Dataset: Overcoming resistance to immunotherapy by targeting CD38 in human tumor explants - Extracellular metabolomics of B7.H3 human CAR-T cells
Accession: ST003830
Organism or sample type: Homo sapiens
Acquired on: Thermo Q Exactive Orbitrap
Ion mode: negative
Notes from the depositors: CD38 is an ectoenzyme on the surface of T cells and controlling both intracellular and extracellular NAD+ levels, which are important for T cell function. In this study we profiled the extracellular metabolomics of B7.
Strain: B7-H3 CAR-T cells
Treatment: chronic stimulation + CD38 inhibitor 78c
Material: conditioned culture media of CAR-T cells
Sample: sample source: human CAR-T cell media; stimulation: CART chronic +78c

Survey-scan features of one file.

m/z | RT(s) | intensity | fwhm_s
111.008 | 428 | 1.0e7 | 6
129.032 | 428 | 5.9e6 | 8
323.062 | 428 | 3.9e6 | 7
173.009 | 429 | 1.1e8 | 7
239.059 | 429 | 1.1e7 | 6
144.030 | 429 | 5.3e6 | 6
206.067 | 429 | 3.3e6 | 7
146.046 | 429 | 3.2e6 | 6
291.035 | 429 | 3.1e6 | 8
189.040 | 430 | 3.4e7 | 8
147.030 | 430 | 1.9e7 | 7
124.991 | 430 | 1.7e7 | 6
119.035 | 430 | 5.4e6 | 8
87.009 | 430 | 4.7e6 | 7
176.002 | 430 | 4.2e6 | 7
187.024 | 430 | 3.8e6 | 9
101.024 | 432 | 5.9e6 | 13
75.009 | 432 | 4.6e6 | 3
172.025 | 432 | 4.2e6 | 9
116.071 | 433 | 3.0e8 | 11
136.040 | 433 | 5.8e6 | 9
150.017 | 433 | 5.7e6 | 13
159.010 | 433 | 3.5e6 | 6
122.085 | 434 | 1.1e7 | 11
215.067 | 435 | 1.6e7 | 10
175.024 | 435 | 4.9e6 | 7
89.024 | 436 | 5.9e7 | 7
276.108 | 436 | 4.8e6 | 11
130.087 | 437 | 1.4e7 | 51
151.026 | 438 | 6.9e7 | 9
89.024 | 438 | 4.7e7 | 8
94.980 | 438 | 1.0e7 | 7
115.003 | 441 | 9.2e6 | 6
86.025 | 441 | 5.5e6 | 8
233.030 | 442 | 1.6e7 | 9
114.056 | 443 | 1.9e8 | 14
120.070 | 443 | 8.0e6 | 14
126.905 | 443 | 4.7e6 | 9
181.025 | 443 | 3.9e6 | 11
191.019 | 444 | 1.7e7 | 13
129.019 | 444 | 1.2e7 | 11
294.993 | 445 | 5.1e6 | 13
372.971 | 448 | 3.8e6 | 12
255.062 | 451 | 4.5e6 | 15
245.077 | 451 | 3.1e6 | 15
305.051 | 452 | 1.1e7 | 14
275.040 | 452 | 2.9e6 | 24
151.061 | 453 | 6.6e6 | 13
115.059 | 455 | 3.2e6 | 12
261.061 | 456 | 5.0e7 | 13
171.030 | 456 | 9.0e6 | 14
421.116 | 456 | 4.9e6 | 9
202.048 | 456 | 4.6e6 | 13
365.035 | 456 | 4.5e6 | 14
215.019 | 456 | 3.2e6 | 12
443.012 | 456 | 3.1e6 | 14
180.066 | 457 | 1.7e8 | 12
573.116 | 457 | 2.1e7 | 17
190.094 | 457 | 1.2e7 | 13
286.054 | 457 | 8.9e6 | 20
383.122 | 457 | 4.9e6 | 10
342.119 | 457 | 4.9e6 | 17
217.035 | 457 | 3.5e6 | 14
265.073 | 458 | 5.0e6 | 8
94.980 | 461 | 1.8e7 | 28
105.019 | 461 | 1.3e7 | 20
375.074 | 461 | 5.3e6 | 12
219.031 | 461 | 4.9e6 | 10
214.035 | 461 | 4.1e6 | 18
449.110 | 473 | 6.8e6 | 15
293.068 | 474 | 5.2e7 | 13
292.072 | 474 | 1.2e7 | 13
469.100 | 475 | 7.8e6 | 16
379.069 | 475 | 6.5e6 | 23
367.105 | 480 | 2.6e8 | 15
366.109 | 480 | 6.4e7 | 15
370.099 | 480 | 1.8e7 | 15
283.029 | 480 | 8.2e6 | 21
378.085 | 480 | 6.9e6 | 23
190.035 | 481 | 4.5e7 | 25
130.014 | 481 | 2.8e7 | 31
113.024 | 481 | 1.1e7 | 16
555.155 | 481 | 9.5e6 | 14
179.056 | 481 | 9.3e6 | 16
493.100 | 481 | 5.8e6 | 20
71.014 | 481 | 5.5e6 | 15
554.159 | 481 | 4.6e6 | 14
173.093 | 481 | 3.9e6 | 15
143.035 | 483 | 4.1e6 | 17
94.980 | 484 | 2.3e7 | 35
161.045 | 484 | 1.1e7 | 20
101.024 | 484 | 8.0e6 | 22
127.003 | 486 | 7.9e7 | 15
170.993 | 486 | 6.2e7 | 15
323.079 | 486 | 3.2e7 | 12
135.030 | 486 | 1.0e7 | 8
116.071 | 486 | 5.3e6 | 20
322.083 | 487 | 7.9e6 | 12
327.047 | 488 | 3.0e6 | 12
172.958 | 491 | 3.0e6 | 22
351.074 | 493 | 3.9e7 | 10
89.024 | 493 | 3.4e7 | 7
350.078 | 493 | 1.0e7 | 9
130.087 | 493 | 6.1e6 | 22
309.022 | 494 | 8.6e6 | 14
369.121 | 497 | 3.0e6 | 9
290.088 | 498 | 2.6e7 | 13
164.038 | 498 | 8.2e6 | 10
353.089 | 499 | 3.6e7 | 12
352.093 | 499 | 9.5e6 | 12
371.136 | 501 | 6.4e6 | 8
157.036 | 501 | 4.5e6 | 14
325.094 | 502 | 2.8e7 | 10
324.098 | 502 | 6.9e6 | 10
181.071 | 503 | 7.8e7 | 12
80.917 | 503 | 4.4e6 | 6
201.051 | 504 | 9.4e6 | 8
260.997 | 504 | 6.1e6 | 8
285.045 | 504 | 5.0e6 | 12
78.919 | 505 | 4.1e6 | 13
96.970 | 505 | 3.8e6 | 5
355.105 | 506 | 8.3e6 | 8
167.021 | 506 | 7.7e6 | 9
80.917 | 506 | 4.6e6 | 7
173.009 | 507 | 2.0e7 | 32
217.048 | 507 | 1.1e7 | 18
219.045 | 510 | 3.5e6 | 18
239.003 | 511 | 3.9e6 | 10
135.030 | 512 | 4.4e8 | 9
165.040 | 512 | 2.1e8 | 10
279.052 | 513 | 3.2e8 | 7
278.056 | 513 | 8.0e7 | 7
339.073 | 513 | 1.4e7 | 9
327.057 | 513 | 5.9e6 | 9
338.077 | 513 | 4.6e6 | 9
329.072 | 513 | 3.3e6 | 8
307.047 | 514 | 3.2e8 | 8
163.025 | 514 | 2.3e8 | 11
309.063 | 514 | 1.3e8 | 8
337.058 | 514 | 8.4e7 | 9
306.051 | 514 | 7.8e7 | 8
103.003 | 514 | 4.9e7 | 9
308.066 | 514 | 3.0e7 | 8
336.062 | 514 | 2.1e7 | 9
262.061 | 514 | 3.5e6 | 7
335.042 | 516 | 1.8e8 | 7
334.046 | 516 | 4.6e7 | 7
263.057 | 516 | 1.6e7 | 7
352.093 | 516 | 6.7e6 | 6
291.052 | 516 | 5.5e6 | 6
323.079 | 517 | 6.2e7 | 7
89.024 | 517 | 4.9e7 | 6
353.089 | 517 | 2.2e7 | 6
322.082 | 517 | 1.6e7 | 6
98.967 | 517 | 8.2e6 | 10
258.982 | 517 | 6.6e6 | 6
260.980 | 517 | 5.9e6 | 6
242.066 | 517 | 5.7e6 | 10
351.074 | 518 | 6.3e7 | 7
350.077 | 518 | 1.4e7 | 7
89.024 | 519 | 5.5e7 | 15
280.103 | 519 | 3.0e6 | 9
319.006 | 520 | 7.9e6 | 10
283.029 | 520 | 5.5e6 | 11
96.970 | 521 | 2.5e7 | 8
190.035 | 522 | 1.2e7 | 14
115.003 | 525 | 1.3e7 | 7
333.063 | 525 | 4.4e6 | 11
118.051 | 526 | 4.8e6 | 3
290.088 | 526 | 3.1e6 | 14
164.012 | 527 | 5.3e6 | 17
145.014 | 528 | 5.6e8 | 11
128.035 | 528 | 2.9e8 | 21
115.003 | 528 | 1.7e7 | 6
214.997 | 528 | 8.0e6 | 13
180.991 | 528 | 7.5e6 | 11
144.006 | 528 | 4.1e6 | 15
216.993 | 528 | 3.2e6 | 10
174.040 | 529 | 6.6e6 | 14
219.050 | 530 | 6.1e6 | 19
217.038 | 530 | 3.6e6 | 26
99.009 | 530 | 3.2e6 | 29
308.098 | 532 | 2.2e7 | 11
215.043 | 532 | 9.3e6 | 17
215.041 | 532 | 7.8e6 | 18
215.018 | 532 | 3.9e6 | 13
129.019 | 533 | 5.8e7 | 9
118.051 | 533 | 4.0e7 | 9
191.019 | 533 | 2.9e7 | 10
135.030 | 533 | 2.7e7 | 11
379.069 | 533 | 1.9e7 | 11
105.019 | 533 | 9.7e6 | 18
378.072 | 533 | 5.1e6 | 10
217.021 | 533 | 3.1e6 | 15
130.062 | 533 | 3.1e6 | 6
147.030 | 533 | 3.1e6 | 16
88.004 | 533 | 3.1e6 | 26
215.032 | 534 | 1.5e9 | 18
154.062 | 534 | 1.0e8 | 10
197.022 | 534 | 8.5e6 | 21
117.019 | 534 | 6.5e6 | 15
242.051 | 534 | 4.3e6 | 10
217.018 | 534 | 4.1e6 | 16
231.062 | 535 | 1.1e7 | 8
242.080 | 535 | 7.7e6 | 11
163.073 | 535 | 7.6e6 | 11
166.027 | 535 | 3.7e6 | 8
292.072 | 536 | 7.5e6 | 11
294.083 | 536 | 7.2e6 | 10
226.996 | 536 | 6.1e6 | 11
215.018 | 537 | 3.0e6 | 9
165.032 | 537 | 2.9e6 | 10
96.970 | 538 | 3.3e7 | 6
98.967 | 538 | 1.2e7 | 24
161.009 | 538 | 7.2e6 | 21
88.040 | 540 | 8.4e6 | 5
165.040 | 541 | 6.8e8 | 11
89.024 | 541 | 6.9e7 | 11
118.051 | 541 | 1.5e7 | 7
195.051 | 541 | 1.4e7 | 11
71.014 | 541 | 1.1e7 | 5
365.053 | 541 | 4.8e6 | 10
307.114 | 541 | 3.1e6 | 13
339.074 | 542 | 2.0e8 | 8
352.093 | 542 | 5.6e7 | 11
130.051 | 542 | 3.4e7 | 7
94.980 | 542 | 1.5e7 | 5
369.084 | 542 | 3.0e6 | 8
353.089 | 543 | 2.2e8 | 11
338.077 | 543 | 5.2e7 | 7
88.040 | 543 | 2.4e7 | 8
89.024 | 544 | 9.5e7 | 3
533.152 | 544 | 7.7e6 | 10
114.056 | 544 | 3.5e6 | 54
541.138 | 544 | 3.4e6 | 17
310.114 | 545 | 3.1e6 | 10
269.087 | 546 | 9.5e6 | 11
85.029 | 546 | 8.8e6 | 8
83.014 | 546 | 3.6e6 | 6
130.087 | 546 | 3.4e6 | 18
179.056 | 548 | 8.5e7 | 13
113.024 | 548 | 7.0e7 | 13
101.024 | 548 | 5.4e7 | 18
71.014 | 548 | 3.0e7 | 9
143.035 | 548 | 2.2e7 | 15
119.035 | 548 | 2.0e7 | 13
359.119 | 548 | 1.7e7 | 10
131.035 | 548 | 1.6e7 | 7
87.009 | 548 | 8.9e6 | 27
149.045 | 548 | 6.4e6 | 13
90.028 | 548 | 3.7e6 | 16
75.009 | 548 | 3.3e6 | 15
295.042 | 549 | 2.0e7 | 14
125.024 | 549 | 7.0e6 | 24
95.014 | 549 | 4.1e6 | 13
114.027 | 549 | 3.7e6 | 13
331.048 | 549 | 3.2e6 | 15
161.045 | 550 | 7.6e7 | 15
547.168 | 551 | 6.1e6 | 9
367.105 | 553 | 8.7e7 | 11
366.109 | 553 | 2.2e7 | 13
555.155 | 553 | 4.4e6 | 10
94.980 | 555 | 2.6e7 | 33
351.074 | 555 | 4.0e6 | 13
203.020 | 555 | 3.3e6 | 11
325.125 | 556 | 3.4e7 | 8
321.063 | 556 | 5.4e6 | 11
145.066 | 557 | 3.2e6 | 13
127.051 | 558 | 4.5e7 | 10
124.007 | 558 | 6.3e6 | 5
145.062 | 559 | 6.5e8 | 10
379.069 | 559 | 1.3e7 | 10
383.100 | 559 | 1.3e7 | 8
313.113 | 559 | 1.2e7 | 9
167.043 | 559 | 8.2e6 | 11
146.059 | 559 | 4.2e6 | 11
382.104 | 559 | 3.2e6 | 8
378.072 | 559 | 2.9e6 | 11
195.051 | 560 | 2.9e7 | 9
113.035 | 560 | 3.1e6 | 3
124.007 | 561 | 1.7e7 | 7
82.030 | 561 | 3.4e6 | 16
293.099 | 561 | 3.2e6 | 10
362.077 | 561 | 3.1e6 | 7
89.024 | 563 | 2.6e7 | 20
363.074 | 563 | 1.3e7 | 7
266.088 | 564 | 3.3e6 | 13
113.035 | 566 | 1.8e7 | 7
375.037 | 566 | 7.8e6 | 11
131.046 | 567 | 9.6e7 | 11
359.042 | 567 | 5.6e7 | 9
358.046 | 567 | 1.4e7 | 10
114.019 | 567 | 8.4e6 | 7
347.042 | 567 | 3.1e6 | 9
175.024 | 568 | 4.4e8 | 14
115.003 | 568 | 1.2e7 | 15
317.032 | 568 | 8.2e6 | 11
351.057 | 569 | 1.0e7 | 11
174.017 | 569 | 6.5e6 | 17
278.998 | 569 | 3.4e6 | 14
421.096 | 571 | 3.6e6 | 14
186.004 | 573 | 8.9e6 | 13
130.087 | 573 | 3.0e6 | 58
362.036 | 574 | 3.7e6 | 10
261.072 | 574 | 3.6e6 | 13
225.099 | 576 | 6.2e6 | 12
367.052 | 577 | 1.0e7 | 21
89.024 | 580 | 1.9e7 | 23
104.035 | 580 | 1.3e7 | 3
273.025 | 583 | 6.9e6 | 10
145.014 | 584 | 1.4e7 | 13
243.014 | 584 | 6.6e6 | 10
173.009 | 584 | 4.9e6 | 12
247.045 | 584 | 3.3e6 | 20
74.025 | 586 | 1.6e7 | 12
129.019 | 586 | 1.4e7 | 15
94.980 | 587 | 2.4e7 | 6
196.072 | 589 | 6.7e6 | 9
152.059 | 591 | 8.7e6 | 10
315.081 | 591 | 8.0e6 | 10
113.024 | 591 | 4.1e6 | 22
131.035 | 591 | 3.0e6 | 35
146.046 | 592 | 4.1e8 | 10
128.035 | 592 | 5.5e7 | 11
147.049 | 592 | 2.2e7 | 10
102.056 | 592 | 2.0e7 | 11
174.040 | 592 | 7.3e6 | 11
168.028 | 592 | 6.8e6 | 11
131.082 | 594 | 5.2e6 | 10
174.088 | 594 | 4.3e6 | 10
267.011 | 595 | 6.2e6 | 11
94.980 | 596 | 2.5e7 | 9
104.035 | 598 | 5.9e6 | 7
88.040 | 599 | 3.5e6 | 6
132.030 | 603 | 1.6e8 | 10
137.040 | 603 | 7.9e6 | 10
287.049 | 603 | 5.0e6 | 9
115.003 | 603 | 4.8e6 | 10
88.040 | 603 | 4.6e6 | 7
154.012 | 603 | 3.6e6 | 12
94.980 | 604 | 2.8e7 | 21
75.009 | 604 | 5.9e6 | 12
435.078 | 607 | 6.3e6 | 15
364.069 | 607 | 5.2e6 | 18
337.106 | 609 | 9.7e6 | 10
277.056 | 612 | 1.1e7 | 17
166.014 | 612 | 3.6e6 | 9
164.056 | 616 | 6.4e7 | 17
89.024 | 616 | 1.4e7 | 13
113.024 | 617 | 3.9e6 | 17
274.104 | 618 | 4.7e6 | 10
111.008 | 619 | 4.1e6 | 8
99.009 | 619 | 3.2e6 | 8
117.019 | 620 | 4.2e7 | 10
87.009 | 620 | 8.9e6 | 9
260.023 | 621 | 4.5e6 | 14
99.009 | 625 | 4.5e6 | 6
391.032 | 627 | 3.1e7 | 18
409.043 | 628 | 3.9e7 | 18
408.046 | 628 | 9.9e6 | 18
390.036 | 628 | 7.7e6 | 18
426.057 | 628 | 2.9e6 | 16
94.980 | 629 | 2.8e7 | 12
427.053 | 629 | 1.2e7 | 16
455.084 | 629 | 6.5e6 | 10
85.029 | 629 | 4.0e6 | 5
191.019 | 631 | 8.8e7 | 21
147.030 | 631 | 6.0e7 | 22
209.030 | 631 | 1.9e7 | 18
87.009 | 631 | 1.9e7 | 14
401.057 | 631 | 1.4e7 | 16
165.040 | 631 | 5.0e6 | 23
129.019 | 632 | 5.0e7 | 20
383.047 | 632 | 1.5e7 | 17
111.009 | 632 | 9.2e6 | 21
99.009 | 632 | 5.3e6 | 6
419.068 | 632 | 4.7e6 | 16
113.024 | 632 | 3.5e6 | 6
101.024 | 633 | 3.0e7 | 22
85.029 | 633 | 4.3e6 | 9
260.998 | 635 | 5.0e6 | 8
99.009 | 635 | 4.9e6 | 12
239.016 | 636 | 1.3e8 | 10
120.012 | 636 | 9.9e6 | 9
163.025 | 636 | 3.5e6 | 13
151.984 | 636 | 3.1e6 | 9
96.969 | 637 | 3.7e7 | 3
407.027 | 639 | 8.0e6 | 6
425.037 | 639 | 3.9e6 | 6
207.014 | 639 | 3.5e6 | 12
336.993 | 640 | 7.4e6 | 8
307.007 | 640 | 3.3e6 | 8
288.996 | 641 | 9.8e6 | 8
78.959 | 643 | 5.1e7 | 6
96.969 | 644 | 4.2e8 | 7
216.928 | 644 | 6.8e6 | 17
194.946 | 646 | 3.2e8 | 10
176.936 | 646 | 2.5e8 | 10
292.923 | 646 | 5.9e7 | 9
414.846 | 646 | 2.0e7 | 10
